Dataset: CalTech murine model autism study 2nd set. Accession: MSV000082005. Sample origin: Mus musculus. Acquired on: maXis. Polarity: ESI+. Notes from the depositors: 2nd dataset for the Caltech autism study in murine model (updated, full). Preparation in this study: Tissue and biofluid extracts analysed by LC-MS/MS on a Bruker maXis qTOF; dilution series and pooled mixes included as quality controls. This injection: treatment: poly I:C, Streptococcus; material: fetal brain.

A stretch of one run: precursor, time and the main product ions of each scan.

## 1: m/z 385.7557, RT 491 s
add_peak(86.096, 288) add_peak(181.017, 214) add_peak(184.084, 177) add_peak(190.968, 167) add_peak(219.220, 149) add_peak(223.141, 144) add_peak(293.194, 140) add_peak(303.185, 260) add_peak(311.161, 158) add_peak(311.193, 1000) add_peak(313.204, 246) add_peak(329.202, 819) add_peak(331.217, 917) add_peak(332.217, 191) add_peak(349.226, 205) add_peak(383.270, 265) add_peak(383.461, 340) add_peak(385.752, 279)

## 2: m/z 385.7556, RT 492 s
add_peak(86.096, 487) add_peak(97.105, 223) add_peak(124.999, 311) add_peak(163.015, 358) add_peak(173.130, 257) add_peak(184.077, 622) add_peak(189.171, 189) add_peak(215.188, 203) add_peak(303.178, 243) add_peak(304.193, 230) add_peak(311.196, 1000) add_peak(313.203, 703) add_peak(329.201, 736) add_peak(331.221, 709) add_peak(339.222, 324) add_peak(383.286, 541) add_peak(383.452, 257) add_peak(385.757, 439)

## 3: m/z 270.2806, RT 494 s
add_peak(242.199, 87) add_peak(270.280, 1000)

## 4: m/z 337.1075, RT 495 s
add_peak(103.082, 159) add_peak(135.005, 143) add_peak(193.195, 83) add_peak(203.112, 75) add_peak(205.198, 71) add_peak(207.156, 107) add_peak(210.094, 83) add_peak(247.242, 63) add_peak(251.198, 127) add_peak(292.159, 119) add_peak(293.251, 75) add_peak(295.934, 71) add_peak(316.148, 44) add_peak(316.766, 155) add_peak(322.771, 83) add_peak(331.221, 63) add_peak(335.286, 75) add_peak(337.108, 1000)

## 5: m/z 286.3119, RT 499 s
add_peak(97.101, 127) add_peak(139.077, 78) add_peak(151.031, 115) add_peak(202.897, 115) add_peak(222.108, 119) add_peak(235.879, 74) add_peak(244.007, 45) add_peak(259.247, 94) add_peak(261.895, 102) add_peak(262.876, 115) add_peak(279.898, 295) add_peak(286.313, 1000)

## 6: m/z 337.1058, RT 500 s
add_peak(80.952, 60) add_peak(85.102, 68) add_peak(151.098, 60) add_peak(153.162, 73) add_peak(167.128, 55) add_peak(189.048, 76) add_peak(190.058, 57) add_peak(259.075, 39) add_peak(292.209, 44) add_peak(307.180, 65) add_peak(307.274, 68) add_peak(310.143, 65) add_peak(319.241, 68) add_peak(335.221, 70) add_peak(337.106, 1000)

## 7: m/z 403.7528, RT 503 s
add_peak(85.066, 170) add_peak(175.112, 134) add_peak(184.076, 241) add_peak(185.953, 165) add_peak(254.210, 161) add_peak(283.182, 138) add_peak(311.193, 638) add_peak(312.200, 245) add_peak(329.198, 165) add_peak(331.215, 362) add_peak(333.737, 152) add_peak(359.894, 134) add_peak(362.311, 179) add_peak(384.340, 152) add_peak(394.760, 312) add_peak(395.257, 138) add_peak(401.243, 183) add_peak(401.343, 1000)

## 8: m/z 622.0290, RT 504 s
add_peak(87.047, 66) add_peak(91.057, 66) add_peak(123.043, 53) add_peak(166.134, 98) add_peak(227.863, 55) add_peak(288.993, 82) add_peak(327.975, 53) add_peak(331.960, 70) add_peak(394.748, 55) add_peak(431.187, 48) add_peak(464.115, 64) add_peak(540.012, 135) add_peak(558.020, 96) add_peak(619.365, 84) add_peak(619.408, 75) add_peak(619.452, 57) add_peak(620.443, 84) add_peak(622.031, 1000)

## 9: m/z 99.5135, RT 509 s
add_peak(78.998, 946) add_peak(89.000, 703) add_peak(89.948, 514) add_peak(92.948, 676) add_peak(97.010, 1000)

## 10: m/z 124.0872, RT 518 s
add_peak(102.971, 116) add_peak(124.089, 1000)

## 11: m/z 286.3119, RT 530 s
add_peak(80.950, 98) add_peak(85.102, 77) add_peak(103.096, 94) add_peak(120.965, 123) add_peak(123.070, 94) add_peak(171.034, 77) add_peak(210.884, 200) add_peak(211.888, 136) add_peak(235.921, 102) add_peak(261.898, 464) add_peak(262.891, 81) add_peak(263.888, 153) add_peak(274.248, 77) add_peak(279.905, 315) add_peak(284.147, 81) add_peak(284.295, 302) add_peak(284.336, 98) add_peak(286.313, 1000)

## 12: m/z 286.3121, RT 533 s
add_peak(135.969, 115) add_peak(140.990, 71) add_peak(192.874, 71) add_peak(210.886, 111) add_peak(220.905, 79) add_peak(220.941, 119) add_peak(230.891, 71) add_peak(234.906, 126) add_peak(235.887, 79) add_peak(235.975, 130) add_peak(242.869, 126) add_peak(261.899, 277) add_peak(267.935, 103) add_peak(279.907, 75) add_peak(281.900, 107) add_peak(284.193, 115) add_peak(284.291, 182) add_peak(286.310, 1000)

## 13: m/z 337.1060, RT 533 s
add_peak(93.069, 97) add_peak(147.876, 231) add_peak(151.095, 90) add_peak(193.086, 76) add_peak(230.877, 69) add_peak(238.119, 72) add_peak(277.181, 59) add_peak(298.188, 62) add_peak(298.311, 93) add_peak(307.302, 69) add_peak(317.178, 38) add_peak(323.714, 131) add_peak(335.194, 76) add_peak(335.318, 141) add_peak(337.103, 1000)

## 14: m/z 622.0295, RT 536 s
add_peak(87.043, 162) add_peak(115.078, 50) add_peak(212.919, 74) add_peak(215.180, 67) add_peak(227.971, 46) add_peak(245.942, 67) add_peak(247.932, 67) add_peak(260.146, 44) add_peak(289.952, 72) add_peak(393.986, 46) add_peak(515.011, 46) add_peak(538.676, 44) add_peak(540.020, 52) add_peak(541.002, 47) add_peak(575.390, 52) add_peak(619.363, 92) add_peak(620.382, 60) add_peak(622.032, 1000)

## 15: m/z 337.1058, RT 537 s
add_peak(81.071, 205) add_peak(100.077, 105) add_peak(109.098, 118) add_peak(138.131, 150) add_peak(153.162, 150) add_peak(163.150, 127) add_peak(184.067, 118) add_peak(195.212, 132) add_peak(216.901, 114) add_peak(267.829, 146) add_peak(292.905, 109) add_peak(295.321, 127) add_peak(321.325, 195) add_peak(322.315, 118) add_peak(329.265, 123) add_peak(335.182, 118) add_peak(335.220, 127) add_peak(337.107, 1000)

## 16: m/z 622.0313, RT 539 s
add_peak(175.130, 41) add_peak(184.074, 47) add_peak(186.963, 50) add_peak(210.962, 46) add_peak(224.173, 56) add_peak(233.189, 60) add_peak(243.943, 40) add_peak(247.930, 53) add_peak(253.173, 46) add_peak(274.096, 46) add_peak(274.935, 68) add_peak(292.105, 57) add_peak(309.948, 49) add_peak(353.961, 44) add_peak(476.022, 62) add_peak(619.369, 127) add_peak(620.332, 56) add_peak(622.030, 1000)

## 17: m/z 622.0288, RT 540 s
add_peak(101.098, 57) add_peak(173.136, 59) add_peak(243.940, 60) add_peak(245.949, 71) add_peak(246.920, 53) add_peak(254.926, 89) add_peak(269.938, 72) add_peak(291.945, 57) add_peak(311.190, 64) add_peak(329.962, 91) add_peak(380.320, 53) add_peak(434.043, 53) add_peak(477.989, 64) add_peak(540.015, 110) add_peak(540.049, 65) add_peak(543.006, 72) add_peak(619.367, 208) add_peak(622.028, 1000)

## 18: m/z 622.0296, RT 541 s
add_peak(138.112, 47) add_peak(161.133, 55) add_peak(186.074, 37) add_peak(245.939, 50) add_peak(265.948, 46) add_peak(285.949, 63) add_peak(287.963, 38) add_peak(393.971, 80) add_peak(415.971, 66) add_peak(455.986, 72) add_peak(457.986, 35) add_peak(475.991, 37) add_peak(478.015, 48) add_peak(532.271, 37) add_peak(539.998, 42) add_peak(549.320, 43) add_peak(619.369, 155) add_peak(622.031, 1000)

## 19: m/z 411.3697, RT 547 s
add_peak(93.071, 531) add_peak(95.087, 300) add_peak(109.101, 1000) add_peak(119.091, 237) add_peak(121.099, 319) add_peak(123.117, 219) add_peak(127.113, 769) add_peak(135.121, 312) add_peak(147.122, 256) add_peak(191.163, 312) add_peak(207.174, 244) add_peak(217.196, 356) add_peak(241.194, 294) add_peak(257.228, 350) add_peak(259.202, 312) add_peak(283.244, 237) add_peak(393.353, 394) add_peak(394.351, 244)

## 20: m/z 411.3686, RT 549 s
add_peak(79.054, 172) add_peak(109.102, 712) add_peak(127.112, 331) add_peak(135.121, 162) add_peak(145.100, 109) add_peak(178.165, 142) add_peak(184.075, 149) add_peak(191.184, 179) add_peak(193.084, 113) add_peak(201.164, 109) add_peak(213.163, 109) add_peak(258.220, 182) add_peak(342.236, 109) add_peak(393.355, 305) add_peak(394.361, 156) add_peak(394.744, 185) add_peak(399.046, 142) add_peak(411.364, 1000)

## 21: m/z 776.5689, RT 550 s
add_peak(138.057, 54) add_peak(184.075, 1000) add_peak(185.079, 51) add_peak(186.079, 115) add_peak(204.087, 180) add_peak(252.270, 31) add_peak(264.266, 154) add_peak(274.092, 73) add_peak(366.139, 139) add_peak(385.274, 163) add_peak(389.307, 53) add_peak(392.293, 27) add_peak(575.506, 43) add_peak(597.486, 39) add_peak(721.469, 42) add_peak(758.574, 31) add_peak(774.553, 74) add_peak(776.566, 194)

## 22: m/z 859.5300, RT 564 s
add_peak(120.966, 89) add_peak(184.074, 336) add_peak(207.999, 812) add_peak(239.238, 65) add_peak(287.238, 62) add_peak(305.982, 71) add_peak(313.272, 345) add_peak(599.502, 1000) add_peak(600.508, 606) add_peak(601.515, 132) add_peak(651.531, 108) add_peak(652.528, 116) add_peak(673.523, 312) add_peak(732.541, 89) add_peak(771.506, 104) add_peak(856.582, 65) add_peak(857.598, 89) add_peak(859.533, 398)

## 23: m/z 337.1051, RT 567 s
add_peak(91.053, 99) add_peak(95.078, 117) add_peak(97.104, 88) add_peak(109.106, 113) add_peak(133.088, 77) add_peak(185.012, 102) add_peak(237.891, 80) add_peak(252.275, 84) add_peak(317.284, 51) add_peak(333.861, 84) add_peak(335.296, 113) add_peak(337.104, 1000)

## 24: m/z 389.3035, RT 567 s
add_peak(80.943, 39) add_peak(185.077, 42) add_peak(187.146, 37) add_peak(195.122, 39) add_peak(228.979, 26) add_peak(272.965, 18) add_peak(275.121, 26) add_peak(312.830, 28) add_peak(320.830, 42) add_peak(337.157, 37) add_peak(341.191, 18) add_peak(356.339, 29) add_peak(369.813, 28) add_peak(371.294, 29) add_peak(387.115, 29) add_peak(387.201, 228) add_peak(387.318, 33) add_peak(389.303, 1000)

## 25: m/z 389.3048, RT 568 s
add_peak(109.070, 22) add_peak(184.071, 20) add_peak(213.167, 22) add_peak(219.011, 23) add_peak(249.109, 21) add_peak(252.017, 20) add_peak(269.016, 26) add_peak(281.947, 19) add_peak(298.956, 18) add_peak(323.256, 41) add_peak(331.190, 21) add_peak(343.201, 30) add_peak(343.271, 21) add_peak(386.685, 34) add_peak(387.199, 118) add_peak(387.334, 23) add_peak(387.376, 18) add_peak(389.306, 1000)

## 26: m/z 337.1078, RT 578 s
add_peak(86.098, 102) add_peak(109.099, 51) add_peak(128.106, 81) add_peak(223.972, 208) add_peak(259.175, 72) add_peak(321.333, 97) add_peak(331.979, 76) add_peak(335.209, 51) add_peak(337.105, 1000)

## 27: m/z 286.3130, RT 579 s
add_peak(85.099, 81) add_peak(149.110, 103) add_peak(167.039, 72) add_peak(211.884, 78) add_peak(220.863, 78) add_peak(235.897, 88) add_peak(238.879, 97) add_peak(243.287, 78) add_peak(251.901, 97) add_peak(252.917, 85) add_peak(258.882, 56) add_peak(262.884, 72) add_peak(279.912, 78) add_peak(280.893, 85) add_peak(281.903, 88) add_peak(282.014, 129) add_peak(284.294, 169) add_peak(286.315, 1000)

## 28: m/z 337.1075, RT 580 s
add_peak(81.072, 119) add_peak(86.103, 57) add_peak(97.099, 107) add_peak(99.119, 86) add_peak(109.102, 86) add_peak(111.116, 90) add_peak(115.962, 115) add_peak(149.063, 57) add_peak(184.889, 115) add_peak(233.225, 188) add_peak(249.254, 139) add_peak(304.746, 90) add_peak(308.855, 74) add_peak(317.137, 94) add_peak(335.216, 107) add_peak(335.269, 102) add_peak(337.103, 1000)

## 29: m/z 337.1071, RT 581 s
add_peak(83.079, 47) add_peak(95.089, 56) add_peak(96.089, 49) add_peak(97.100, 56) add_peak(99.081, 47) add_peak(159.975, 60) add_peak(223.100, 72) add_peak(263.273, 49) add_peak(289.156, 63) add_peak(292.306, 49) add_peak(321.088, 45) add_peak(335.215, 67) add_peak(337.107, 1000)

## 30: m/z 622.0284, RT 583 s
add_peak(81.073, 45) add_peak(116.079, 47) add_peak(219.033, 39) add_peak(252.107, 37) add_peak(287.951, 51) add_peak(291.938, 50) add_peak(292.924, 36) add_peak(330.942, 36) add_peak(331.954, 87) add_peak(373.959, 41) add_peak(393.967, 60) add_peak(455.991, 62) add_peak(540.008, 96) add_peak(558.021, 41) add_peak(573.357, 104) add_peak(619.365, 109) add_peak(620.339, 48) add_peak(622.030, 1000)

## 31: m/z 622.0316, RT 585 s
add_peak(91.058, 45) add_peak(175.136, 56) add_peak(211.909, 48) add_peak(266.926, 56) add_peak(269.928, 43) add_peak(287.953, 53) add_peak(309.948, 42) add_peak(339.295, 52) add_peak(393.993, 45) add_peak(455.991, 47) add_peak(475.999, 84) add_peak(529.134, 52) add_peak(540.007, 100) add_peak(618.421, 69) add_peak(618.867, 60) add_peak(618.913, 43) add_peak(619.354, 55) add_peak(622.031, 1000)

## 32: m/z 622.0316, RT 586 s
add_peak(87.041, 57) add_peak(121.097, 101) add_peak(133.103, 57) add_peak(254.926, 66) add_peak(262.261, 52) add_peak(291.944, 64) add_peak(316.252, 57) add_peak(391.983, 90) add_peak(393.966, 50) add_peak(403.310, 73) add_peak(457.296, 52) add_peak(475.993, 78) add_peak(477.006, 61) add_peak(540.008, 146) add_peak(619.370, 170) add_peak(619.425, 82) add_peak(620.364, 168) add_peak(622.033, 1000)

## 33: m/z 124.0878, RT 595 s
add_peak(116.970, 109) add_peak(124.086, 1000)

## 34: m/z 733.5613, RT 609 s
add_peak(87.043, 24) add_peak(184.074, 1000) add_peak(185.079, 86) add_peak(186.080, 24) add_peak(597.487, 45) add_peak(729.526, 26) add_peak(730.528, 64) add_peak(731.603, 41) add_peak(733.559, 111)

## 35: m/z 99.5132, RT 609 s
add_peak(83.995, 729) add_peak(85.946, 354) add_peak(92.949, 583) add_peak(97.009, 1000) add_peak(98.005, 250)

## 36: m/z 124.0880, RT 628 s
add_peak(83.059, 28) add_peak(124.088, 1000)

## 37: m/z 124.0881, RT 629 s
add_peak(122.953, 39) add_peak(123.056, 340) add_peak(123.093, 90) add_peak(123.951, 33) add_peak(124.063, 186) add_peak(124.089, 1000)

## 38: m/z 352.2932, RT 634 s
add_peak(86.098, 89) add_peak(96.084, 25) add_peak(123.120, 61) add_peak(125.002, 143) add_peak(183.989, 26) add_peak(184.075, 1000) add_peak(185.064, 34) add_peak(240.236, 22) add_peak(256.257, 23) add_peak(257.279, 21) add_peak(264.172, 23) add_peak(264.272, 699) add_peak(265.274, 134) add_peak(329.161, 23) add_peak(343.228, 25) add_peak(343.285, 128) add_peak(343.793, 58) add_peak(350.184, 28)

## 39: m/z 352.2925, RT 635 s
add_peak(87.099, 53) add_peak(124.998, 122) add_peak(149.063, 53) add_peak(168.148, 59) add_peak(184.073, 779) add_peak(185.074, 88) add_peak(186.080, 63) add_peak(208.208, 39) add_peak(239.233, 72) add_peak(244.185, 53) add_peak(256.262, 90) add_peak(264.269, 1000) add_peak(265.272, 186) add_peak(266.279, 74) add_peak(306.847, 48) add_peak(333.294, 46) add_peak(343.278, 239) add_peak(343.789, 182)

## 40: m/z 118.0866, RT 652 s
add_peak(76.932, 27) add_peak(118.087, 1000)

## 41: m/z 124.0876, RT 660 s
add_peak(116.972, 27) add_peak(124.088, 1000)

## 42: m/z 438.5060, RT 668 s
add_peak(145.017, 43) add_peak(163.018, 55) add_peak(186.989, 24) add_peak(189.007, 34) add_peak(216.951, 23) add_peak(241.220, 30) add_peak(244.263, 48) add_peak(270.321, 22) add_peak(328.227, 28) add_peak(349.189, 40) add_peak(361.175, 22) add_peak(367.199, 48) add_peak(367.722, 29) add_peak(368.201, 25) add_peak(395.758, 30) add_peak(405.260, 36) add_peak(411.769, 22) add_peak(438.504, 1000)

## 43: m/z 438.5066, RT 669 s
add_peak(152.975, 22) add_peak(174.996, 21) add_peak(176.990, 34) add_peak(199.028, 26) add_peak(200.062, 19) add_peak(208.059, 19) add_peak(216.949, 21) add_peak(225.049, 25) add_peak(244.264, 40) add_peak(349.199, 42) add_peak(351.184, 28) add_peak(367.200, 42) add_peak(367.213, 47) add_peak(396.466, 21) add_peak(398.726, 21) add_peak(405.276, 22) add_peak(416.272, 24) add_peak(438.506, 1000)

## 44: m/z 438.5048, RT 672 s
add_peak(116.964, 18) add_peak(143.013, 14) add_peak(145.017, 14) add_peak(163.015, 41) add_peak(174.988, 24) add_peak(175.099, 14) add_peak(177.006, 39) add_peak(215.057, 15) add_peak(277.143, 17) add_peak(331.180, 35) add_peak(333.178, 21) add_peak(333.654, 14) add_peak(349.184, 36) add_peak(367.202, 43) add_peak(374.195, 19) add_peak(392.217, 16) add_peak(404.752, 22) add_peak(438.505, 1000)

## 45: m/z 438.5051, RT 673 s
add_peak(85.102, 15) add_peak(151.154, 13) add_peak(189.010, 23) add_peak(203.024, 23) add_peak(239.246, 12) add_peak(244.264, 31) add_peak(309.137, 12) add_peak(333.166, 20) add_peak(349.193, 21) add_peak(367.203, 39) add_peak(370.208, 15) add_peak(395.240, 14) add_peak(396.253, 12) add_peak(396.423, 12) add_peak(398.724, 24) add_peak(404.751, 19) add_peak(405.260, 18) add_peak(438.505, 1000)

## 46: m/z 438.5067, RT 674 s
add_peak(86.097, 11) add_peak(173.921, 12) add_peak(184.073, 11) add_peak(185.214, 16) add_peak(192.001, 13) add_peak(193.000, 14) add_peak(199.032, 15) add_peak(244.231, 13) add_peak(244.263, 15) add_peak(258.014, 11) add_peak(331.173, 24) add_peak(349.197, 28) add_peak(351.185, 13) add_peak(367.201, 22) add_peak(369.199, 20) add_peak(372.210, 12) add_peak(405.248, 14) add_peak(438.506, 1000)

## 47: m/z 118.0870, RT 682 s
add_peak(116.975, 182) add_peak(117.075, 60) add_peak(117.959, 130) add_peak(117.981, 68) add_peak(118.087, 1000)

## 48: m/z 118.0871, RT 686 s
add_peak(76.933, 24) add_peak(118.087, 1000)

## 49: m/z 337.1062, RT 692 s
add_peak(135.119, 531) add_peak(146.912, 1000) add_peak(177.176, 907) add_peak(179.093, 781) add_peak(238.898, 562) add_peak(254.238, 562) add_peak(317.208, 656) add_peak(335.112, 688)

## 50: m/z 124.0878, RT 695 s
add_peak(123.057, 251) add_peak(123.092, 117) add_peak(123.966, 12) add_peak(124.060, 45) add_peak(124.088, 1000)

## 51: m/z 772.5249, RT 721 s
add_peak(120.968, 74) add_peak(133.103, 104) add_peak(146.983, 105) add_peak(164.008, 135) add_peak(184.076, 357) add_peak(195.007, 76) add_peak(387.288, 100) add_peak(599.509, 109) add_peak(631.506, 94) add_peak(635.543, 81) add_peak(729.487, 310) add_peak(730.495, 120) add_peak(756.547, 107) add_peak(760.592, 173) add_peak(761.586, 83) add_peak(768.566, 104) add_peak(769.487, 79) add_peak(772.529, 1000)

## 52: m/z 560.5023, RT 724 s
add_peak(231.166, 9) add_peak(259.081, 8) add_peak(282.278, 12) add_peak(299.148, 7) add_peak(326.299, 10) add_peak(390.307, 7) add_peak(428.265, 8) add_peak(457.280, 11) add_peak(496.450, 8) add_peak(513.382, 7) add_peak(515.545, 6) add_peak(519.254, 7) add_peak(521.852, 10) add_peak(536.640, 6) add_peak(554.512, 9) add_peak(557.379, 16) add_peak(558.499, 10) add_peak(560.503, 1000)

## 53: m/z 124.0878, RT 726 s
add_peak(115.955, 15) add_peak(124.088, 1000)

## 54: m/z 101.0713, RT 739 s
add_peak(101.072, 1000)

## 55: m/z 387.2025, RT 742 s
add_peak(111.112, 73) add_peak(149.960, 101) add_peak(177.110, 33) add_peak(327.173, 42) add_peak(341.144, 66) add_peak(350.221, 56) add_peak(381.968, 38) add_peak(385.133, 54) add_peak(385.255, 565) add_peak(387.200, 1000)

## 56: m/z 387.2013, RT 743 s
add_peak(80.946, 84) add_peak(153.053, 75) add_peak(198.010, 55) add_peak(215.004, 48) add_peak(288.163, 53) add_peak(317.108, 53) add_peak(320.215, 77) add_peak(324.230, 77) add_peak(340.962, 43) add_peak(341.199, 63) add_peak(341.971, 46) add_peak(357.041, 82) add_peak(368.327, 53) add_peak(371.212, 72) add_peak(385.201, 34) add_peak(385.255, 407) add_peak(387.201, 1000)

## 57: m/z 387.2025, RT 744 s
add_peak(89.061, 62) add_peak(95.082, 40) add_peak(115.931, 47) add_peak(221.864, 51) add_peak(264.954, 54) add_peak(301.954, 74) add_peak(311.181, 67) add_peak(339.894, 45) add_peak(341.115, 45) add_peak(341.195, 112) add_peak(367.154, 54) add_peak(381.833, 42) add_peak(385.038, 49) add_peak(385.178, 71) add_peak(385.220, 47) add_peak(385.256, 281) add_peak(385.289, 165) add_peak(387.201, 1000)

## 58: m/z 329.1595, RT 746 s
add_peak(117.960, 71) add_peak(121.081, 93) add_peak(137.053, 61) add_peak(204.035, 64) add_peak(212.880, 74) add_peak(216.899, 68) add_peak(231.887, 74) add_peak(263.904, 68) add_peak(265.893, 74) add_peak(281.900, 45) add_peak(283.157, 183) add_peak(286.858, 74) add_peak(286.892, 116) add_peak(290.018, 58) add_peak(329.161, 1000)

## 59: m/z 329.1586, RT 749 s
add_peak(190.905, 92) add_peak(197.190, 125) add_peak(211.876, 96) add_peak(222.878, 92) add_peak(234.886, 137) add_peak(235.896, 88) add_peak(240.058, 100) add_peak(240.875, 88) add_peak(244.871, 96) add_peak(253.138, 112) add_peak(262.898, 177) add_peak(265.888, 96) add_peak(279.898, 100) add_peak(282.278, 96) add_peak(283.147, 169) add_peak(327.134, 129) add_peak(327.216, 137) add_peak(329.162, 1000)

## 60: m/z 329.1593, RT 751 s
add_peak(118.964, 151) add_peak(158.968, 79) add_peak(178.854, 59) add_peak(190.125, 66) add_peak(194.876, 72) add_peak(235.906, 111) add_peak(241.780, 111) add_peak(253.902, 75) add_peak(254.911, 69) add_peak(263.895, 210) add_peak(264.907, 111) add_peak(265.883, 59) add_peak(270.282, 59) add_peak(281.941, 98) add_peak(286.898, 193) add_peak(296.214, 118) add_peak(304.904, 66) add_peak(329.155, 1000)
